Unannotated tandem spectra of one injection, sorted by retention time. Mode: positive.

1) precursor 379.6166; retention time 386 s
data <- data.frame(mz_array = c(100.111, 101.114, 128.106, 129.104, 141.113, 156.101, 157.105, 213.196, 214.199, 224.164, 241.191, 242.194, 256.718, 257.219, 258.229, 283.202, 368.290, 369.294, 373.953, 376.809, 377.311, 377.812),
  intensity_array = c(1000, 76, 145, 20, 19, 196, 18, 86, 11, 14, 111, 16, 28, 11, 77, 19, 151, 36, 15, 429, 260, 59))

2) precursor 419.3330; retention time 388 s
data <- data.frame(mz_array = c(100.111, 101.114, 112.086, 114.090, 128.106, 142.085, 156.101, 157.105, 185.165, 199.180, 213.159, 224.164, 227.175, 244.213, 269.186, 283.201, 313.260, 340.259, 341.262, 354.275, 371.312, 419.335),
  intensity_array = c(1000, 64, 35, 58, 326, 95, 450, 36, 102, 61, 104, 37, 96, 63, 60, 37, 54, 321, 59, 127, 106, 138))

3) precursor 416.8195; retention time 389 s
data <- data.frame(mz_array = c(100.111, 101.114, 112.086, 114.090, 128.106, 142.085, 156.101, 157.105, 185.165, 199.180, 213.159, 224.164, 227.175, 241.191, 244.213, 269.186, 283.201, 340.259, 341.262, 354.275, 361.283, 371.312),
  intensity_array = c(1000, 67, 49, 89, 335, 126, 457, 38, 102, 71, 101, 43, 95, 42, 58, 69, 39, 297, 57, 147, 42, 97))

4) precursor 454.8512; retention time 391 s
data <- data.frame(mz_array = c(100.111, 112.086, 114.090, 142.085, 156.101, 185.165, 196.133, 213.159, 225.170, 227.174, 255.170, 276.710, 312.228, 326.243, 327.246, 333.251, 340.259, 341.263, 354.274, 396.801, 439.326, 453.342),
  intensity_array = c(434, 88, 406, 767, 155, 213, 80, 379, 85, 211, 130, 116, 91, 1000, 160, 103, 532, 99, 156, 136, 96, 103))

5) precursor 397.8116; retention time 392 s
data <- data.frame(mz_array = c(100.111, 101.113, 114.090, 128.106, 129.102, 142.085, 156.101, 157.137, 196.132, 199.180, 210.149, 211.152, 216.207, 227.175, 234.183, 241.190, 269.187, 290.725, 291.227, 340.259, 341.261, 354.275),
  intensity_array = c(1000, 77, 188, 175, 89, 127, 124, 117, 20, 94, 178, 21, 89, 119, 200, 21, 27, 114, 45, 320, 58, 34))

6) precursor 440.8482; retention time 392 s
data <- data.frame(mz_array = c(100.111, 114.090, 128.106, 129.101, 142.085, 156.101, 202.191, 213.160, 216.206, 220.167, 227.175, 276.709, 277.212, 283.718, 326.243, 333.251, 333.753, 340.259, 354.274, 396.801, 397.303, 439.327),
  intensity_array = c(1000, 192, 195, 228, 417, 316, 251, 204, 246, 356, 317, 519, 193, 309, 627, 512, 209, 878, 195, 771, 269, 177))

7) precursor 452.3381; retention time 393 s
data <- data.frame(mz_array = c(100.111, 112.086, 114.090, 128.106, 129.102, 142.086, 156.101, 185.165, 213.159, 220.167, 227.175, 255.170, 276.709, 283.717, 326.243, 327.247, 340.259, 341.262, 347.769, 354.274, 396.802, 439.326),
  intensity_array = c(484, 141, 327, 99, 120, 735, 179, 214, 350, 100, 316, 134, 113, 123, 1000, 337, 597, 115, 144, 198, 133, 102))

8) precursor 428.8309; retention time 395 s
data <- data.frame(mz_array = c(100.111, 101.113, 114.091, 118.067, 128.106, 129.101, 142.086, 147.112, 156.101, 199.180, 227.175, 243.181, 257.196, 275.208, 312.289, 354.275, 371.313, 418.864, 419.828, 420.327, 426.344, 428.834),
  intensity_array = c(1000, 75, 43, 45, 246, 259, 70, 61, 286, 78, 95, 98, 38, 130, 58, 129, 57, 54, 108, 76, 69, 754))

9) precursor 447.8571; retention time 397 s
data <- data.frame(mz_array = c(100.111, 114.090, 142.085, 156.101, 202.191, 210.149, 213.160, 220.168, 227.175, 276.710, 283.717, 284.219, 290.725, 291.227, 326.243, 340.259, 341.262, 347.267, 347.769, 354.274, 403.809, 404.311),
  intensity_array = c(770, 202, 452, 188, 448, 162, 279, 190, 482, 180, 532, 188, 437, 155, 385, 955, 148, 1000, 460, 176, 868, 380))

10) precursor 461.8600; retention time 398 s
data <- data.frame(mz_array = c(100.111, 112.086, 114.090, 128.106, 142.086, 156.101, 185.165, 213.160, 227.175, 255.170, 269.186, 283.717, 326.243, 327.247, 340.259, 341.262, 347.267, 354.275, 355.786, 403.809, 453.343, 461.862),
  intensity_array = c(645, 100, 383, 109, 911, 218, 292, 411, 202, 134, 145, 106, 1000, 185, 783, 125, 117, 211, 108, 161, 94, 116))

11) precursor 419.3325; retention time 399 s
data <- data.frame(mz_array = c(100.111, 114.090, 128.106, 142.085, 156.101, 185.165, 199.180, 213.159, 227.175, 241.191, 258.229, 269.186, 283.201, 306.252, 313.260, 326.244, 340.259, 341.262, 354.275, 368.290, 385.328, 419.336),
  intensity_array = c(1000, 358, 529, 577, 821, 168, 266, 207, 308, 119, 150, 99, 128, 94, 83, 325, 621, 116, 352, 135, 174, 303))

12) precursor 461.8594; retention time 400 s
data <- data.frame(mz_array = c(100.111, 112.086, 114.090, 128.106, 142.085, 156.101, 185.165, 210.149, 213.160, 227.175, 255.170, 269.186, 283.718, 326.243, 327.247, 340.259, 341.262, 354.275, 355.787, 403.809, 453.343, 461.862),
  intensity_array = c(552, 90, 383, 101, 856, 198, 280, 80, 395, 222, 139, 114, 116, 1000, 183, 767, 139, 172, 89, 157, 75, 114))

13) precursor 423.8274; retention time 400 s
data <- data.frame(mz_array = c(100.111, 101.114, 112.086, 114.090, 128.106, 142.085, 156.101, 157.105, 199.180, 224.164, 227.175, 241.191, 269.186, 283.202, 304.741, 313.259, 340.259, 354.275, 355.278, 368.290, 371.312, 385.328),
  intensity_array = c(1000, 67, 32, 70, 224, 107, 310, 33, 91, 37, 105, 75, 40, 31, 35, 25, 36, 187, 47, 109, 43, 27))

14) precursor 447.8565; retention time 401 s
data <- data.frame(mz_array = c(100.111, 114.090, 142.085, 156.101, 185.165, 202.191, 210.149, 213.160, 214.163, 216.207, 220.167, 227.175, 276.710, 283.717, 284.219, 326.244, 340.259, 340.761, 341.263, 347.267, 403.809, 404.311),
  intensity_array = c(428, 412, 775, 84, 82, 84, 83, 853, 95, 259, 113, 269, 113, 488, 159, 335, 1000, 252, 119, 190, 509, 222))

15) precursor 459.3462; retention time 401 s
data <- data.frame(mz_array = c(100.111, 112.086, 114.090, 128.106, 142.085, 156.101, 185.165, 210.149, 213.159, 227.175, 255.170, 269.186, 283.717, 326.243, 327.247, 340.259, 341.262, 354.275, 355.786, 403.809, 439.327, 453.343),
  intensity_array = c(503, 81, 358, 90, 794, 170, 260, 84, 374, 215, 113, 94, 101, 1000, 176, 679, 118, 166, 99, 129, 78, 71))

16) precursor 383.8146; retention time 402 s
data <- data.frame(mz_array = c(95.084, 97.100, 100.111, 101.113, 104.051, 109.101, 115.085, 128.106, 129.102, 141.112, 156.101, 157.104, 224.164, 257.197, 258.228, 283.201, 284.202, 320.268, 320.772, 378.285, 382.304, 383.818),
  intensity_array = c(54, 50, 1000, 77, 30, 37, 50, 827, 319, 39, 758, 56, 29, 72, 56, 92, 26, 58, 27, 26, 55, 34))

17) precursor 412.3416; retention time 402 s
data <- data.frame(mz_array = c(100.111, 101.114, 128.106, 129.101, 142.085, 156.101, 164.145, 199.180, 216.207, 224.164, 227.175, 241.191, 304.741, 305.242, 305.744, 354.275, 355.278, 368.291, 368.792, 369.294, 400.954, 401.288),
  intensity_array = c(1000, 57, 96, 76, 28, 157, 30, 42, 197, 129, 54, 289, 356, 136, 28, 229, 45, 340, 106, 51, 43, 37))

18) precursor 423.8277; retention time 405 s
data <- data.frame(mz_array = c(100.111, 101.114, 128.106, 142.085, 156.101, 157.105, 185.165, 199.180, 213.159, 224.164, 227.175, 241.192, 258.229, 283.201, 320.268, 340.259, 341.262, 354.275, 355.278, 368.291, 382.306, 385.328),
  intensity_array = c(1000, 66, 380, 46, 533, 43, 100, 78, 95, 54, 95, 48, 56, 92, 47, 276, 52, 180, 38, 57, 42, 91))

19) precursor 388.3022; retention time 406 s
data <- data.frame(mz_array = c(95.084, 100.110, 129.102, 147.111, 257.198, 294.892, 362.292, 369.949, 371.296, 371.801, 374.289, 376.780, 378.286, 379.810, 380.308, 380.806, 382.300, 382.965, 385.293, 385.794, 386.294, 388.304),
  intensity_array = c(35, 26, 169, 29, 38, 75, 30, 27, 41, 43, 31, 55, 30, 81, 59, 26, 131, 45, 246, 97, 105, 1000))

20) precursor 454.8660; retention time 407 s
data <- data.frame(mz_array = c(100.111, 142.086, 156.102, 202.191, 210.149, 216.207, 227.175, 234.184, 283.718, 290.725, 291.227, 297.733, 326.244, 340.259, 347.267, 354.275, 354.777, 355.279, 368.291, 410.817, 411.319, 453.343),
  intensity_array = c(830, 200, 213, 350, 118, 130, 351, 137, 159, 489, 177, 146, 103, 452, 197, 1000, 282, 116, 106, 608, 257, 122))

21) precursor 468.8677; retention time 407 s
data <- data.frame(mz_array = c(100.111, 101.114, 114.090, 128.106, 142.086, 156.101, 185.165, 199.180, 210.149, 213.160, 227.175, 269.186, 326.244, 327.247, 340.259, 341.262, 354.275, 362.794, 368.291, 410.817, 453.343, 468.871),
  intensity_array = c(1000, 61, 254, 204, 543, 361, 244, 65, 89, 322, 171, 139, 510, 96, 805, 135, 271, 116, 80, 88, 73, 109))

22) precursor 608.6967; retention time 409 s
data <- data.frame(mz_array = c(124.080, 133.085, 155.099, 177.111, 221.139, 302.150, 340.259, 354.274, 374.211, 437.215, 441.841, 442.344, 487.293, 552.281, 574.947, 597.946, 598.449, 599.436, 602.941, 604.956, 605.455, 605.935),
  intensity_array = c(269, 1000, 415, 495, 286, 482, 960, 270, 388, 213, 536, 211, 244, 455, 211, 466, 423, 214, 253, 337, 216, 254))

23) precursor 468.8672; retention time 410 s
data <- data.frame(mz_array = c(100.111, 114.090, 128.106, 142.085, 156.101, 185.165, 199.180, 210.149, 213.160, 227.175, 269.186, 326.243, 327.246, 340.259, 341.262, 347.267, 354.275, 362.794, 368.290, 410.817, 453.342, 468.870),
  intensity_array = c(1000, 309, 188, 698, 379, 239, 92, 84, 368, 225, 160, 723, 122, 955, 168, 100, 329, 115, 75, 116, 86, 186))

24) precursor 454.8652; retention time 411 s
data <- data.frame(mz_array = c(100.111, 142.085, 156.101, 202.191, 210.148, 213.160, 216.207, 227.175, 234.183, 283.717, 284.219, 290.725, 291.227, 326.244, 340.259, 347.267, 347.769, 354.275, 354.776, 410.817, 411.319, 453.343),
  intensity_array = c(974, 250, 198, 134, 162, 109, 399, 436, 165, 406, 134, 497, 176, 169, 513, 1000, 381, 578, 127, 854, 409, 158))

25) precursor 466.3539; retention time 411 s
data <- data.frame(mz_array = c(100.111, 112.086, 114.090, 128.106, 142.086, 156.101, 185.165, 199.180, 210.149, 213.160, 227.175, 255.170, 269.186, 326.244, 327.247, 340.259, 341.262, 347.267, 354.275, 362.794, 410.817, 453.343),
  intensity_array = c(1000, 87, 377, 171, 788, 370, 263, 98, 94, 401, 257, 92, 167, 794, 141, 969, 196, 115, 350, 113, 130, 86))

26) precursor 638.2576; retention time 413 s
data <- data.frame(mz_array = c(102.066, 124.080, 133.086, 146.092, 155.099, 168.107, 177.113, 199.124, 221.137, 354.276, 383.971, 426.345, 433.351, 574.263, 575.267, 575.448, 576.269, 616.278, 620.941, 621.443, 621.940, 638.261),
  intensity_array = c(30, 44, 59, 21, 29, 16, 62, 23, 25, 16, 28, 18, 21, 305, 96, 18, 20, 27, 52, 34, 17, 1000))

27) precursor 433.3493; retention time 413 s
data <- data.frame(mz_array = c(100.111, 101.114, 112.086, 128.106, 156.101, 157.105, 199.180, 213.196, 224.164, 227.175, 241.191, 258.229, 283.201, 311.749, 320.267, 354.275, 355.278, 368.290, 375.298, 382.306, 385.328, 433.351),
  intensity_array = c(1000, 65, 17, 195, 282, 22, 62, 20, 35, 80, 30, 27, 49, 18, 34, 159, 32, 68, 16, 25, 47, 104))

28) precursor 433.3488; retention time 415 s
data <- data.frame(mz_array = c(100.111, 101.114, 128.106, 129.109, 156.101, 157.105, 199.180, 224.164, 227.175, 241.192, 255.207, 258.229, 283.201, 311.749, 320.268, 320.769, 354.275, 355.278, 368.291, 382.306, 385.328, 433.352),
  intensity_array = c(1000, 63, 185, 14, 273, 22, 79, 29, 102, 16, 14, 31, 51, 14, 47, 17, 219, 45, 40, 25, 57, 141))

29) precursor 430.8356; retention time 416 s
data <- data.frame(mz_array = c(100.111, 101.114, 128.106, 129.109, 141.113, 156.101, 157.105, 199.180, 213.196, 224.164, 227.175, 241.192, 255.206, 258.229, 283.202, 320.268, 320.769, 354.275, 355.278, 368.291, 382.307, 385.328),
  intensity_array = c(1000, 65, 193, 15, 14, 271, 22, 76, 15, 29, 94, 21, 13, 30, 50, 40, 16, 199, 40, 46, 25, 57))

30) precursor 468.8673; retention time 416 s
data <- data.frame(mz_array = c(100.111, 101.114, 114.090, 128.106, 142.085, 156.101, 185.164, 199.181, 210.149, 213.160, 227.175, 241.191, 255.170, 269.186, 326.244, 327.247, 340.259, 341.262, 354.275, 362.794, 467.359, 468.870),
  intensity_array = c(1000, 63, 330, 167, 767, 303, 285, 115, 70, 400, 251, 83, 81, 119, 877, 178, 971, 168, 289, 116, 77, 164))

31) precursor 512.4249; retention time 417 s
data <- data.frame(mz_array = c(100.111, 102.066, 114.090, 124.080, 128.106, 129.101, 133.085, 142.086, 155.098, 156.101, 177.111, 185.165, 196.133, 199.181, 213.159, 227.175, 326.244, 327.246, 340.259, 341.261, 354.277, 453.343),
  intensity_array = c(1000, 395, 523, 326, 281, 345, 503, 755, 125, 471, 134, 293, 126, 144, 463, 283, 667, 144, 498, 159, 107, 172))

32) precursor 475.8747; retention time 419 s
data <- data.frame(mz_array = c(100.111, 101.114, 114.090, 128.106, 142.085, 156.101, 185.164, 199.180, 210.148, 213.160, 227.175, 269.186, 283.201, 326.244, 340.259, 341.262, 354.275, 355.277, 368.290, 369.802, 417.825, 475.878),
  intensity_array = c(1000, 62, 129, 218, 265, 402, 122, 88, 61, 171, 165, 94, 72, 162, 745, 132, 348, 65, 102, 62, 67, 117))

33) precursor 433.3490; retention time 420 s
data <- data.frame(mz_array = c(100.111, 101.114, 128.106, 129.109, 141.113, 156.101, 157.105, 199.180, 213.196, 224.164, 227.175, 241.192, 258.229, 283.201, 320.268, 320.769, 354.275, 355.278, 368.291, 382.306, 385.328, 433.352),
  intensity_array = c(1000, 64, 433, 34, 35, 604, 49, 208, 36, 48, 179, 72, 89, 120, 96, 37, 550, 117, 58, 52, 145, 199))

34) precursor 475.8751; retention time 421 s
data <- data.frame(mz_array = c(100.111, 101.114, 114.090, 128.106, 142.085, 156.101, 185.165, 199.180, 213.160, 227.175, 241.192, 269.186, 283.202, 326.244, 340.259, 341.262, 354.275, 355.278, 368.291, 369.802, 417.825, 475.878),
  intensity_array = c(1000, 65, 164, 192, 374, 363, 138, 98, 184, 167, 56, 104, 65, 182, 775, 132, 364, 61, 93, 64, 58, 122))

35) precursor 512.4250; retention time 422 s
data <- data.frame(mz_array = c(100.111, 101.114, 114.090, 128.105, 129.102, 142.086, 156.101, 159.091, 185.165, 196.133, 199.181, 213.160, 227.176, 326.244, 327.247, 340.259, 341.262, 354.276, 371.795, 413.181, 453.346, 512.426),
  intensity_array = c(1000, 106, 767, 352, 287, 890, 384, 155, 281, 161, 113, 331, 178, 607, 130, 426, 107, 196, 138, 112, 118, 106))

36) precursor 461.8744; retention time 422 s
data <- data.frame(mz_array = c(100.111, 128.106, 142.086, 156.101, 210.149, 216.207, 227.175, 234.183, 241.191, 290.725, 291.227, 297.733, 298.235, 340.259, 354.275, 354.777, 355.278, 361.283, 417.825, 418.327, 418.829, 453.343),
  intensity_array = c(711, 101, 115, 183, 92, 311, 280, 162, 86, 380, 129, 218, 76, 284, 1000, 295, 109, 78, 544, 262, 70, 72))

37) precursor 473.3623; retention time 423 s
data <- data.frame(mz_array = c(100.111, 101.114, 114.090, 128.106, 142.086, 156.101, 185.165, 199.180, 210.149, 213.160, 227.175, 241.191, 269.186, 326.244, 327.247, 340.259, 341.263, 354.275, 355.279, 368.290, 369.802, 417.825),
  intensity_array = c(1000, 61, 207, 188, 443, 335, 156, 101, 56, 203, 190, 62, 107, 290, 55, 812, 150, 367, 63, 78, 70, 54))

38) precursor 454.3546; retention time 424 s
data <- data.frame(mz_array = c(95.084, 100.111, 101.114, 114.091, 115.085, 128.106, 129.102, 142.086, 156.101, 157.105, 199.181, 224.165, 227.176, 241.192, 257.199, 283.202, 290.726, 300.240, 340.261, 354.276, 368.290, 427.339),
  intensity_array = c(25, 1000, 72, 102, 30, 710, 211, 78, 420, 45, 69, 40, 74, 45, 28, 56, 24, 42, 39, 64, 36, 33))

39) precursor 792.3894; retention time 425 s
data <- data.frame(mz_array = c(102.066, 124.080, 130.065, 133.085, 144.074, 146.093, 159.091, 166.090, 177.112, 188.104, 210.118, 221.137, 270.124, 296.124, 312.134, 387.827, 413.182, 414.188, 431.191, 512.250, 513.252, 530.260),
  intensity_array = c(357, 291, 199, 1000, 274, 221, 464, 320, 445, 220, 207, 224, 168, 329, 204, 312, 882, 251, 304, 717, 219, 286))

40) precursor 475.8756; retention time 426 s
data <- data.frame(mz_array = c(100.111, 101.114, 114.090, 128.106, 142.086, 156.101, 185.165, 199.181, 210.149, 213.160, 227.175, 241.191, 269.186, 326.244, 340.259, 341.263, 354.275, 355.278, 362.794, 368.290, 369.802, 475.878),
  intensity_array = c(1000, 62, 189, 177, 424, 324, 136, 112, 55, 197, 191, 64, 102, 297, 903, 166, 404, 77, 55, 78, 89, 181))

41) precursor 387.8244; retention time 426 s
data <- data.frame(mz_array = c(95.084, 109.100, 123.116, 129.101, 133.100, 151.086, 152.089, 169.122, 179.082, 196.108, 197.092, 208.108, 298.790, 361.796, 370.308, 370.808, 371.310, 378.822, 379.316, 379.816, 380.319, 387.827),
  intensity_array = c(60, 38, 91, 34, 21, 291, 24, 26, 109, 69, 46, 37, 35, 36, 191, 112, 29, 353, 416, 182, 47, 1000))

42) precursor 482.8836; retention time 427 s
data <- data.frame(mz_array = c(100.111, 101.114, 128.106, 142.085, 156.101, 185.164, 199.180, 213.159, 224.164, 227.175, 283.201, 297.733, 340.259, 341.262, 354.275, 355.278, 361.283, 368.291, 382.306, 424.833, 467.359, 482.886),
  intensity_array = c(1000, 58, 246, 69, 462, 74, 79, 107, 78, 116, 107, 50, 565, 105, 265, 57, 68, 80, 71, 62, 51, 99))

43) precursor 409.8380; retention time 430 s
data <- data.frame(mz_array = c(95.084, 100.111, 109.100, 123.116, 129.101, 135.115, 177.102, 205.098, 206.100, 222.124, 225.123, 298.790, 374.803, 383.317, 391.832, 392.322, 392.822, 393.324, 400.835, 401.336, 401.836, 409.841),
  intensity_array = c(63, 43, 48, 57, 90, 44, 106, 688, 67, 35, 56, 83, 32, 35, 61, 458, 227, 36, 1000, 451, 130, 512))

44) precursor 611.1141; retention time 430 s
data <- data.frame(mz_array = c(102.067, 111.072, 115.075, 124.079, 133.085, 146.093, 155.098, 168.107, 177.112, 190.120, 199.125, 221.138, 265.165, 275.208, 295.130, 302.150, 309.190, 326.244, 354.275, 419.978, 540.283, 609.297),
  intensity_array = c(457, 112, 138, 532, 1000, 528, 468, 245, 576, 136, 155, 395, 165, 181, 263, 194, 126, 250, 167, 161, 121, 122))

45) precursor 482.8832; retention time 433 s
data <- data.frame(mz_array = c(100.111, 101.114, 114.090, 128.106, 142.085, 156.101, 185.164, 199.180, 213.159, 227.175, 241.191, 269.186, 283.202, 326.244, 340.259, 341.262, 354.275, 355.278, 361.283, 368.291, 376.810, 482.886),
  intensity_array = c(1000, 71, 106, 201, 216, 384, 91, 93, 116, 156, 60, 63, 84, 99, 538, 94, 406, 83, 50, 107, 56, 130))

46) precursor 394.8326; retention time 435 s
data <- data.frame(mz_array = c(95.084, 109.100, 123.116, 129.102, 133.101, 165.102, 166.105, 169.123, 193.097, 210.123, 211.107, 222.123, 289.784, 298.790, 368.804, 377.316, 377.816, 385.829, 386.324, 386.824, 387.324, 394.834),
  intensity_array = c(73, 38, 94, 45, 22, 299, 24, 30, 103, 51, 62, 35, 23, 35, 22, 198, 94, 409, 392, 183, 83, 1000))

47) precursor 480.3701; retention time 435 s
data <- data.frame(mz_array = c(100.111, 101.114, 114.090, 128.106, 142.086, 156.101, 185.165, 199.180, 213.160, 224.164, 227.175, 241.191, 269.186, 283.201, 326.244, 340.259, 341.262, 354.275, 355.278, 368.290, 369.802, 376.809),
  intensity_array = c(1000, 61, 106, 186, 237, 363, 71, 115, 98, 53, 165, 61, 64, 74, 66, 571, 108, 428, 81, 109, 53, 41))

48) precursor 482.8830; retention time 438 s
data <- data.frame(mz_array = c(100.111, 101.114, 114.090, 128.106, 133.085, 142.086, 156.101, 185.165, 199.180, 213.159, 224.164, 227.175, 241.191, 269.186, 283.202, 326.244, 340.259, 341.262, 354.275, 355.278, 368.291, 482.885),
  intensity_array = c(1000, 59, 78, 181, 53, 183, 324, 62, 117, 82, 60, 173, 91, 50, 62, 59, 505, 83, 469, 89, 134, 121))

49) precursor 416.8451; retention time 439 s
data <- data.frame(mz_array = c(95.084, 100.110, 123.116, 129.101, 191.117, 219.113, 220.116, 298.789, 354.276, 379.314, 387.827, 388.329, 390.325, 390.820, 398.836, 399.330, 399.831, 400.331, 407.843, 408.344, 408.844, 416.848),
  intensity_array = c(87, 96, 65, 109, 133, 549, 56, 56, 68, 44, 134, 64, 45, 57, 67, 427, 240, 56, 1000, 474, 156, 577))

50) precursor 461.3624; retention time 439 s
data <- data.frame(mz_array = c(95.084, 97.100, 100.111, 101.114, 109.099, 114.091, 115.086, 128.106, 129.102, 156.101, 157.103, 193.100, 213.196, 221.097, 224.165, 241.192, 249.090, 257.198, 283.202, 300.239, 354.273, 368.291),
  intensity_array = c(55, 37, 1000, 59, 29, 40, 46, 438, 266, 384, 34, 34, 44, 37, 36, 68, 32, 42, 69, 38, 31, 82))

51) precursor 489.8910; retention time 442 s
data <- data.frame(mz_array = c(100.111, 101.114, 128.106, 142.085, 156.101, 185.165, 199.180, 213.160, 224.164, 227.175, 241.191, 283.202, 304.741, 340.259, 341.262, 354.275, 355.278, 368.291, 376.810, 382.306, 431.841, 489.894),
  intensity_array = c(1000, 67, 235, 62, 447, 54, 81, 75, 68, 119, 67, 108, 47, 464, 85, 416, 81, 176, 49, 67, 60, 132))

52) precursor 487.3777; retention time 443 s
data <- data.frame(mz_array = c(100.111, 101.114, 114.090, 128.106, 142.086, 156.101, 185.165, 199.180, 213.160, 224.164, 227.175, 241.191, 283.201, 304.741, 340.259, 341.262, 354.275, 355.278, 368.291, 376.810, 382.306, 431.841),
  intensity_array = c(1000, 65, 43, 225, 76, 450, 51, 113, 65, 67, 141, 65, 108, 45, 436, 78, 420, 78, 176, 50, 59, 53))

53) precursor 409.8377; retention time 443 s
data <- data.frame(mz_array = c(95.084, 97.100, 100.111, 109.100, 129.101, 177.102, 205.097, 206.100, 222.125, 225.123, 298.790, 299.291, 383.317, 383.818, 391.831, 392.322, 392.823, 393.326, 400.835, 401.335, 401.836, 409.840),
  intensity_array = c(75, 41, 45, 61, 42, 173, 729, 78, 44, 141, 92, 40, 97, 60, 44, 678, 323, 103, 1000, 552, 213, 915))

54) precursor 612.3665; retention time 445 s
data <- data.frame(mz_array = c(100.111, 102.066, 117.090, 124.080, 133.085, 144.076, 146.093, 155.098, 159.093, 166.090, 168.107, 177.112, 188.103, 199.125, 221.138, 243.151, 265.165, 340.259, 341.263, 354.276, 453.343, 454.346),
  intensity_array = c(94, 96, 30, 138, 252, 40, 86, 94, 31, 43, 40, 160, 41, 57, 90, 34, 34, 1000, 194, 28, 272, 79))

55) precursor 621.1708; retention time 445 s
data <- data.frame(mz_array = c(102.066, 117.090, 124.080, 131.069, 133.085, 144.076, 146.093, 155.098, 166.091, 168.107, 177.112, 188.103, 190.119, 199.125, 210.116, 221.138, 232.129, 243.151, 254.142, 265.165, 462.865, 463.366),
  intensity_array = c(432, 105, 522, 93, 1000, 135, 308, 321, 167, 163, 709, 168, 118, 222, 96, 324, 80, 172, 79, 122, 80, 87))

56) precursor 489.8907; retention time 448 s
data <- data.frame(mz_array = c(100.111, 101.114, 102.066, 114.090, 124.080, 128.106, 133.085, 142.086, 156.101, 185.164, 199.180, 224.164, 227.175, 241.191, 283.201, 340.259, 341.262, 354.275, 355.278, 368.290, 376.810, 489.894),
  intensity_array = c(1000, 55, 37, 39, 34, 185, 51, 88, 327, 29, 98, 46, 135, 65, 71, 225, 42, 501, 95, 147, 53, 111))

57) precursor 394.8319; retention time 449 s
data <- data.frame(mz_array = c(95.084, 97.100, 109.100, 121.100, 123.116, 165.102, 166.105, 193.097, 210.124, 211.107, 222.123, 281.272, 298.790, 359.797, 377.316, 377.817, 378.319, 385.829, 386.323, 386.823, 387.325, 394.835),
  intensity_array = c(59, 42, 32, 19, 21, 288, 27, 83, 75, 46, 55, 21, 28, 20, 288, 129, 38, 198, 372, 170, 51, 1000))

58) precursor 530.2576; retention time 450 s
data <- data.frame(mz_array = c(100.111, 101.113, 102.066, 114.090, 124.080, 128.106, 129.103, 133.085, 142.085, 146.093, 156.101, 185.165, 199.180, 210.148, 213.160, 224.165, 227.176, 326.243, 340.259, 341.262, 354.275, 467.359),
  intensity_array = c(1000, 63, 142, 157, 148, 228, 69, 162, 220, 64, 263, 105, 74, 105, 115, 88, 94, 144, 276, 61, 227, 56))

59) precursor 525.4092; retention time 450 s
data <- data.frame(mz_array = c(100.111, 102.066, 114.091, 124.079, 133.085, 142.086, 146.093, 155.098, 156.101, 168.106, 177.112, 185.164, 199.180, 213.159, 227.176, 326.243, 327.247, 340.260, 341.262, 354.274, 453.345, 467.359),
  intensity_array = c(466, 565, 170, 541, 772, 465, 274, 175, 177, 141, 404, 140, 106, 277, 186, 1000, 151, 805, 195, 364, 129, 164))

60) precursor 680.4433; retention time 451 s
data <- data.frame(mz_array = c(102.067, 113.059, 117.090, 124.080, 133.085, 134.088, 144.076, 146.093, 155.098, 166.090, 168.106, 177.112, 188.104, 190.120, 199.125, 210.117, 221.139, 232.128, 243.150, 265.163, 340.259, 455.857),
  intensity_array = c(506, 75, 128, 581, 1000, 102, 190, 353, 301, 170, 174, 524, 112, 67, 192, 70, 236, 70, 99, 89, 105, 89))

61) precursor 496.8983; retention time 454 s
data <- data.frame(mz_array = c(100.111, 101.114, 128.106, 156.101, 157.104, 199.180, 213.196, 224.164, 227.175, 241.191, 255.206, 283.201, 354.275, 355.278, 368.290, 369.293, 382.306, 383.817, 384.318, 385.328, 481.374, 496.901),
  intensity_array = c(1000, 65, 183, 362, 28, 95, 36, 47, 131, 68, 23, 94, 657, 126, 147, 28, 50, 66, 29, 30, 37, 150))

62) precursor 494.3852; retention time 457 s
data <- data.frame(mz_array = c(100.111, 101.114, 128.106, 142.085, 156.101, 157.105, 199.180, 213.196, 224.164, 227.175, 241.191, 283.201, 307.746, 354.275, 355.278, 368.290, 369.294, 382.306, 383.817, 384.317, 385.328, 481.374),
  intensity_array = c(1000, 55, 195, 39, 348, 30, 96, 48, 47, 110, 81, 89, 31, 602, 107, 203, 41, 48, 56, 28, 33, 33))

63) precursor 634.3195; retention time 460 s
data <- data.frame(mz_array = c(102.066, 116.069, 124.080, 132.080, 133.085, 141.101, 144.077, 146.093, 155.099, 159.091, 160.095, 177.112, 202.086, 220.096, 272.175, 285.124, 300.171, 302.150, 315.170, 316.174, 333.180, 519.259),
  intensity_array = c(79, 50, 74, 32, 129, 45, 35, 34, 25, 1000, 116, 48, 45, 22, 44, 65, 79, 49, 187, 35, 74, 47))

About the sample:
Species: Photorhabdus or Xenorhabdus
MS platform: impact
Preparation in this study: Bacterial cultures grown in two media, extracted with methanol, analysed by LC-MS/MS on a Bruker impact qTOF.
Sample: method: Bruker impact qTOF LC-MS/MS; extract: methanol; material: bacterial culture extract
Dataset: PhotoXeno Thai screen
